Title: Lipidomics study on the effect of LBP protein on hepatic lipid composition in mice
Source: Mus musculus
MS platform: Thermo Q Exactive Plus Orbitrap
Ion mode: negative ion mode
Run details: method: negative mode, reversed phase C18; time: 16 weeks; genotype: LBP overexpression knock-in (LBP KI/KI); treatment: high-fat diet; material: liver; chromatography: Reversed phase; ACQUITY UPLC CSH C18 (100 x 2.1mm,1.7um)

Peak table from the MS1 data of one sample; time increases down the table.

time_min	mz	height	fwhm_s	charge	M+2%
9.77	436.8747	8.0e4	11	-	-
9.77	368.8870	7.6e4	27	-	-
9.77	510.8784	7.0e4	10	-	-
9.77	656.8817	6.3e4	8	-	-
9.77	536.8808	6.1e4	10	-	-
9.77	504.8620	5.9e4	11	-	-
9.77	746.4817	5.5e4	12	-	-
9.77	300.8998	5.0e4	12	-	-
9.77	566.8337	5.0e4	10	-	-
9.77	1030.4517	4.6e4	8	-	-
9.77	644.8477	4.4e4	5	-	-
9.77	390.8896	4.2e4	14	-	-
9.77	572.8502	4.2e4	11	-	-
9.77	604.8688	3.7e4	7	-	-
9.77	375.8756	3.6e4	7	-	-
9.79	1452.8496	2.2e5	7	1	-
9.79	824.5410	1.1e5	12	1	-
9.79	294.9512	1.0e5	33	-	-
9.79	456.8584	9.3e4	30	-	-
9.79	524.8451	8.5e4	12	-	-
9.79	1036.4671	7.9e4	7	-	-
9.79	962.4631	7.3e4	7	-	-
9.79	1104.4544	5.2e4	5	-	-
9.79	308.9139	4.6e4	8	-	-
9.79	503.8784	4.6e4	8	-	-
9.81	884.5598	2.6e5	7	-	-
9.81	981.5651	2.0e5	5	-	-
9.81	968.4805	2.0e5	8	-	-
9.81	901.4970	1.8e5	8	-	-
9.81	894.4771	9.4e4	8	1	-
9.81	952.5441	8.6e4	5	-	-
9.81	822.4779	7.2e4	5	-	-
9.81	245.1011	3.7e4	26	-	-
9.83	1023.5344	2.1e5	7	-	-
9.83	306.9353	1.5e5	52	-	-
9.83	1091.5203	9.2e4	8	-	-
9.83	1021.5221	7.5e4	10	-	-
9.83	598.5023	6.0e4	5	-	-
9.83	774.5390	5.7e4	5	-	-
9.83	299.1843	4.4e4	26	-	-
9.86	491.3560	2.7e5	84	1	-
9.86	1150.5349	2.3e5	10	-	-
9.86	992.5658	1.3e5	7	1	-
9.86	998.5327	1.0e5	5	1	-
9.86	1218.5214	8.4e4	10	1	-
9.86	346.0156	5.3e4	11	-	-
9.86	207.0491	5.2e4	10	-	-
9.86	225.0749	4.4e4	19	-	-
9.86	560.4743	4.2e4	18	-	-
9.88	1076.5311	2.7e5	8	1	19
9.88	1713.1757	2.1e5	5	-	-
9.88	1025.5193	2.0e5	5	1	-
9.88	219.8974	2.0e5	5	-	-
9.88	930.5492	1.9e5	8	-	-
9.88	230.9539	1.9e5	62	-	-
9.88	895.5785	1.7e5	7	-	-
9.88	1004.5332	1.7e5	8	1	53
9.88	1160.4907	1.6e5	5	-	-
9.88	962.5475	1.5e5	5	1	-
9.88	219.6534	1.4e5	5	-	-
9.88	1093.5087	1.4e5	7	-	-
9.88	960.4935	1.0e5	7	-	-
9.88	361.1610	1.0e5	11	-	-
9.88	1030.5355	8.9e4	7	1	-
9.88	1060.5530	8.4e4	7	1	-
9.88	1072.5182	8.4e4	7	1	-
9.88	219.9041	7.7e4	5	-	-
9.88	285.9066	6.8e4	10	-	-
9.88	214.9492	6.2e4	18	-	-
9.88	1228.4770	6.1e4	5	-	-
9.88	1099.5290	5.2e4	5	-	-
9.88	339.2517	5.2e4	30	-	-
9.88	239.9476	5.1e4	25	-	-
9.88	236.6442	4.9e4	5	-	-
9.88	243.0855	4.7e4	28	-	-
9.88	271.0053	4.5e4	19	-	-
9.90	1144.5179	1.9e5	7	1	-
9.90	493.2389	1.0e5	11	-	-
9.90	204.9549	9.7e4	23	-	-
9.90	561.4854	9.2e4	54	1	-
9.90	1020.5212	8.3e4	8	-	-
9.90	1212.5030	8.0e4	8	-	-
9.90	257.1012	6.7e4	23	-	-
9.90	297.2050	6.3e4	41	-	-
9.90	215.1633	6.1e4	15	-	-
9.90	859.5258	5.9e4	12	-	-
9.90	390.9037	5.9e4	23	-	-
9.90	225.8954	5.8e4	26	-	-
9.90	506.3322	4.4e4	29	-	-
9.90	223.0954	4.4e4	7	-	-
9.90	265.1791	3.6e4	15	-	-
9.92	842.5867	1.6e5	7	-	-
9.92	1151.5384	1.4e5	10	1	-
9.92	229.8723	6.4e4	49	-	-
9.92	204.9385	5.1e4	33	-	-
9.92	513.3402	4.8e4	25	-	-
9.92	331.1739	4.2e4	22	-	-
9.92	327.2518	4.0e4	29	-	-
9.92	231.0028	3.9e4	22	-	-
9.92	207.1007	3.8e4	19	-	-
9.95	902.5091	1.8e5	7	1	-
9.95	362.9384	1.5e5	15	-	-
9.95	970.4959	1.1e5	6	-	-
9.95	788.5771	8.3e4	7	-	-
9.95	650.8651	6.9e4	8	-	-
9.97	446.9027	2.7e5	12	-	-
9.97	247.8079	1.4e5	8	-	-
9.97	582.8772	1.3e5	8	-	-
9.97	306.9169	1.2e5	11	-	-
9.97	588.8945	1.1e5	10	-	-
9.97	888.4924	1.1e5	6	1	-
9.97	276.7974	1.1e5	7	-	-
9.97	576.8602	6.1e4	8	-	-
9.97	468.8938	5.5e4	10	-	-
9.97	1038.4809	4.9e4	7	-	-
9.97	377.0834	4.8e4	10	-	-
9.97	380.7117	3.8e4	6	-	-
9.97	498.9131	3.5e4	7	-	-
9.99	514.8895	2.3e5	11	-	-
9.99	520.9066	2.1e5	11	-	-
9.99	462.8752	1.8e5	12	-	-
9.99	816.5116	1.4e5	8	1	-
9.99	860.5379	1.3e5	8	1	-
9.99	333.1330	1.2e5	45	-	-
9.99	530.8623	1.2e5	10	-	-
9.99	884.4978	9.8e4	8	-	-
9.99	374.9041	9.2e4	8	-	-
9.99	928.5266	8.0e4	6	1	-
9.99	510.8780	7.7e4	7	-	-
9.99	598.8504	7.3e4	10	-	-
9.99	372.8989	7.1e4	30	-	-
9.99	436.8748	7.0e4	10	-	-
9.99	504.8622	7.0e4	8	-	-
9.99	322.9021	6.8e4	8	-	-
9.99	400.9066	6.7e4	10	-	-
9.99	248.8980	6.4e4	29	-	-
9.99	439.8857	5.5e4	8	-	-
9.99	524.8455	5.4e4	8	-	-
9.99	390.8895	5.2e4	8	-	-
9.99	336.9393	4.9e4	11	-	-
9.99	746.4828	4.8e4	10	-	-
9.99	443.8626	4.8e4	6	-	-
9.99	656.8811	4.7e4	8	-	-
9.99	209.0800	4.5e4	21	-	-
9.99	262.8779	4.3e4	7	-	-
9.99	300.9000	4.3e4	10	-	-
9.99	316.0341	4.2e4	14	-	-
9.99	293.2102	3.9e4	11	-	-
10.02	1025.2489	2.7e5	6	1	90
10.02	862.5551	7.6e4	6	-	-
10.02	430.9256	6.0e4	8	-	-
10.02	894.5408	5.4e4	8	-	-
10.02	592.8338	4.9e4	6	-	-
10.02	404.8791	4.6e4	27	-	-
10.02	281.1737	4.5e4	10	-	-
10.02	566.8342	4.0e4	6	-	-
10.02	207.0492	3.5e4	8	-	-
10.04	1050.5049	2.2e5	6	1	-
10.04	908.5139	2.1e5	6	-	-
10.04	976.5015	1.9e5	6	-	-
10.04	924.4838	1.5e5	6	1	-
10.04	904.5012	1.5e5	6	1	-
10.04	1044.4876	1.2e5	6	-	-
10.04	901.5766	1.0e5	6	-	-
10.04	1118.4894	1.0e5	6	-	-
10.04	860.4637	9.3e4	6	-	-
10.04	718.5345	9.0e4	6	-	-
10.04	774.5397	8.3e4	7	-	-
10.04	1060.4602	8.3e4	6	-	-
10.04	228.7967	6.3e4	21	-	-
10.04	335.8886	5.9e4	30	-	-
10.04	509.4540	5.2e4	6	-	-
10.04	892.5363	5.2e4	6	-	-
10.04	831.5228	5.1e4	6	-	-
10.04	332.9196	4.6e4	10	-	-
10.04	233.9284	3.5e4	8	-	-
10.06	931.5548	1.5e5	6	-	-
10.06	992.4758	1.3e5	7	-	-
10.06	258.9139	1.3e5	47	-	-
10.06	299.9170	1.1e5	48	-	-
10.06	203.0583	1.1e5	40	-	-
10.06	402.8823	7.5e4	32	-	-
10.06	1112.4750	7.0e4	6	-	-
10.06	214.9510	5.7e4	50	-	-
10.06	390.9041	4.7e4	6	-	-
10.09	911.5662	1.9e5	4	-	-
10.09	289.8833	5.6e4	22	-	-
10.09	299.2206	4.8e4	30	-	-
10.11	1076.5208	2.5e5	4	-	-
10.11	1070.5020	1.9e5	6	-	-
10.11	1018.4881	1.9e5	7	1	-
10.11	998.5001	1.2e5	7	-	-
10.13	856.5364	2.7e5	7	-	-
10.13	918.5499	2.4e5	6	-	-
10.13	301.5444	2.3e5	10	-	-
10.13	886.4765	1.9e5	7	-	-
10.13	991.5058	1.6e5	8	-	-
10.13	956.5194	1.4e5	6	-	-
10.13	218.1397	1.1e5	6	-	-
10.16	728.5189	2.5e5	6	-	-
10.16	201.3994	2.1e5	6	-	-
10.16	243.1583	1.1e5	143	-	-
10.16	750.5386	1.1e5	10	-	-
10.16	201.6444	1.1e5	6	-	-
10.16	316.2552	9.2e4	44	-	-
10.16	217.1059	8.8e4	7	-	-
10.16	272.2292	8.6e4	18	-	-
10.18	767.5386	2.3e5	8	-	-
10.18	217.0122	2.2e5	77	-	-
10.18	920.4916	1.3e5	11	-	-
10.18	294.1769	1.1e5	32	-	-
10.18	303.1427	6.5e4	15	-	-
10.20	1440.8470	2.3e5	6	-	-
10.20	1682.1435	1.7e5	6	1	-
10.20	213.9036	1.4e5	7	-	-
10.20	314.2395	9.5e4	21	-	-
10.20	211.0957	7.4e4	69	-	-
10.23	871.5764	2.1e5	5	-	-
10.23	1733.1659	2.0e5	5	-	-
10.23	938.5478	2.0e5	11	-	-
10.23	215.0652	7.1e4	44	-	-
10.25	230.0188	2.1e5	39	-	-
10.25	906.5483	1.9e5	8	-	-
10.25	1052.5318	1.8e5	8	-	-
10.25	948.5904	1.8e5	4	-	-
10.25	221.0227	1.5e5	35	-	-
10.25	1068.5038	1.5e5	7	-	-
10.25	724.5241	1.0e5	13	-	-
10.25	298.2447	9.3e4	58	-	-
10.27	1126.5337	1.7e5	5	1	-
10.27	980.5331	1.6e5	7	-	-
10.27	1120.5193	1.2e5	7	-	-
10.27	241.0236	9.9e4	52	-	-
10.29	493.2387	1.1e5	13	-	-
10.29	344.1330	8.9e4	28	-	-
10.29	1070.5072	7.4e4	6	-	-
10.32	258.9139	2.3e5	6	-	-
10.32	299.9168	2.3e5	7	-	-
10.32	826.5557	1.4e5	11	-	-
10.32	390.8676	1.2e5	35	-	-
10.32	333.1328	1.1e5	7	-	-
10.32	285.9065	8.7e4	14	-	-
10.32	435.8909	8.1e4	6	-	-
10.32	828.5701	7.9e4	7	-	-
10.32	371.8978	7.4e4	10	-	-
10.32	1009.5362	7.2e4	6	-	-
10.32	745.4785	7.2e4	12	-	-
10.32	803.5605	6.4e4	13	-	-
10.32	281.1738	4.9e4	6	-	-
10.32	202.9377	3.9e4	5	-	-
10.34	452.9197	2.5e5	7	-	-
10.34	310.9286	2.3e5	10	-	-
10.34	446.9023	1.9e5	7	-	-
10.34	462.8755	1.7e5	7	-	-
10.34	626.5326	1.5e5	5	-	-
10.34	226.9639	1.2e5	14	-	-
10.34	514.8892	1.1e5	6	-	-
10.34	839.5579	1.1e5	11	-	-
10.34	304.9121	1.1e5	11	-	-
10.34	362.9383	9.9e4	6	-	-
10.34	456.8585	9.4e4	5	-	-
10.36	1170.5217	1.6e5	8	-	-
10.36	1024.5218	1.4e5	8	-	-
10.36	294.9510	8.4e4	12	-	-
10.36	1113.4955	7.3e4	10	-	-
10.36	312.2239	4.9e4	5	-	-
10.36	339.2514	4.4e4	7	-	-
10.39	1096.5172	1.7e5	10	-	-
10.39	1103.5387	1.5e5	11	-	-
10.39	690.5045	1.2e5	5	-	-
10.39	1017.5207	9.6e4	7	-	-
10.39	243.1219	7.3e4	74	-	-
10.39	221.1528	6.2e4	11	-	-
10.39	1180.4777	5.6e4	10	-	-
10.39	341.2673	4.7e4	10	-	-
10.39	346.0154	4.4e4	12	-	-
10.39	225.9581	4.1e4	11	-	-
10.41	847.5756	2.6e5	8	-	-
10.41	1044.5018	2.3e5	8	1	38
10.41	944.5667	2.1e5	10	1	35
10.41	301.5462	2.0e5	10	-	-
10.41	1753.1476	1.7e5	7	1	-
10.41	207.9036	1.7e5	7	-	-
10.41	831.0238	1.2e5	7	-	-
10.41	361.1608	1.1e5	10	-	-
10.41	874.6125	8.8e4	7	-	-
10.41	213.0133	8.8e4	51	-	-
10.41	224.6436	8.6e4	7	-	-
10.41	1021.5128	7.7e4	8	-	-
10.41	980.4791	7.7e4	6	-	-
10.41	297.2049	6.9e4	14	-	-
10.41	219.0853	6.8e4	19	-	-
10.41	762.5026	5.3e4	8	-	-
10.43	912.4949	2.2e5	7	1	-
10.43	239.9011	2.0e5	32	-	-
10.43	950.5382	1.6e5	8	-	-
10.43	982.5350	1.5e5	8	1	-
10.43	1012.5552	1.1e5	8	1	-
10.43	271.1896	1.0e5	30	-	-
10.43	325.1997	1.0e5	30	-	-
10.43	1018.5152	1.0e5	7	-	-
10.43	1085.5061	7.4e4	7	-	-
10.43	257.9369	6.7e4	14	-	-
10.43	241.1788	6.6e4	15	-	-
10.43	273.1326	6.1e4	12	-	-
10.43	224.8950	5.9e4	7	-	-
10.46	956.5310	2.6e5	8	1	-
10.46	1029.5357	2.0e5	8	-	-
10.46	892.6016	1.5e5	6	-	-
10.46	774.5411	1.1e5	7	-	-
10.46	1050.5222	1.0e5	10	-	-
10.46	225.1112	8.7e4	30	-	-
10.46	232.9297	6.1e4	16	-	-
10.46	299.2204	5.6e4	14	-	-
10.46	214.1430	5.3e4	12	-	-
10.46	297.1683	4.5e4	11	-	-
10.48	853.4980	1.4e5	5	-	-
10.48	309.1688	6.7e4	15	-	-
10.50	889.5763	2.1e5	5	-	-
10.52	918.4822	2.0e5	10	-	-
10.52	208.6305	1.4e5	7	-	-
10.52	928.5133	1.2e5	10	-	-
10.52	893.4833	1.2e5	11	1	-
10.52	257.2102	4.8e4	26	-	-
10.55	829.5320	1.3e5	7	-	-
10.55	201.0749	1.2e5	48	-	-
10.55	211.1321	9.9e4	54	-	-
10.55	911.4649	9.8e4	7	-	-
10.55	241.1062	8.0e4	16	-	-
10.55	307.1893	7.7e4	54	-	-
10.55	255.1218	6.8e4	16	-	-
10.57	1624.0433	2.6e5	7	1	54
10.57	886.4819	1.8e5	10	1	-
10.57	247.1168	1.8e5	62	-	-
10.57	1021.4548	1.2e5	8	-	-
10.57	202.0127	1.0e5	36	-	-
10.57	204.0284	1.0e5	21	-	-
10.57	255.1947	9.8e4	12	-	-
10.57	314.2396	8.9e4	10	-	-
10.57	267.1946	8.0e4	35	-	-
10.57	443.2988	7.6e4	33	-	-
10.57	329.2313	7.1e4	14	-	-
10.57	270.2136	6.6e4	28	-	-
10.57	275.1481	6.4e4	19	-	-
10.57	390.9036	6.1e4	21	-	-
10.57	213.1479	5.4e4	44	-	-
10.59	892.4802	2.7e5	11	-	-
10.59	1048.4384	2.1e5	11	1	-
10.59	919.4915	2.0e5	7	-	-
10.59	948.5032	1.9e5	10	-	-
10.59	916.4272	1.8e5	8	1	-
10.59	299.2569	1.6e5	48	-	-
10.59	860.5370	1.5e5	7	-	-
10.59	1116.4247	1.4e5	10	-	-
10.59	239.1270	1.2e5	10	-	-
10.59	986.4717	1.2e5	8	-	-
10.59	215.0306	5.3e4	40	-	-
10.62	1032.4667	2.2e5	11	1	-
10.62	1100.4552	1.1e5	10	-	-
10.62	307.0338	1.0e5	33	-	-
10.64	384.9326	2.7e5	7	-	-
10.64	452.9195	2.2e5	5	-	-
10.64	514.8893	1.6e5	4	-	-
10.64	561.4857	4.2e4	22	-	-
10.66	1548.8668	1.7e5	5	1	-
10.66	361.1610	7.6e4	12	-	-
10.66	828.5699	5.0e4	17	-	-
10.68	914.5605	2.1e5	7	-	-
10.68	1054.5482	1.9e5	7	-	-
10.68	908.5637	1.5e5	6	-	-
10.68	1128.5511	1.5e5	6	1	-
10.68	1002.5324	1.4e5	8	-	-
10.68	982.5487	1.1e5	6	-	-
10.68	1008.5490	1.0e5	7	-	-
10.68	940.5623	9.9e4	7	-	-
10.68	1122.5325	8.8e4	10	-	-
10.68	1196.5360	7.0e4	6	-	-
10.68	346.0156	4.8e4	14	-	-
10.68	217.1059	4.7e4	68	-	-
10.68	243.0855	4.5e4	26	-	-
10.68	506.3326	4.3e4	14	-	-
10.68	229.9354	4.2e4	11	-	-
10.71	986.5607	2.3e5	7	1	-
10.71	387.1118	2.1e5	14	1	-
10.71	214.1505	1.9e5	7	-	-
10.71	789.6096	1.7e5	6	-	-
10.71	214.4014	1.1e5	6	-	-
10.71	493.2387	1.0e5	14	-	-
10.71	214.1570	8.4e4	6	-	-
10.71	232.9299	6.2e4	17	-	-
10.71	309.1691	5.5e4	32	-	-
10.71	205.0237	5.2e4	58	-	-
10.71	202.1147	4.0e4	8	-	-
10.71	273.1325	3.9e4	54	-	-
10.73	1489.3584	2.3e5	5	-	-
10.73	1590.8381	1.7e5	8	1	55
10.73	878.5952	1.4e5	10	1	-
10.73	1489.8619	1.3e5	7	-	-
10.73	341.1066	1.0e5	13	-	-
10.73	363.7162	8.4e4	7	-	-
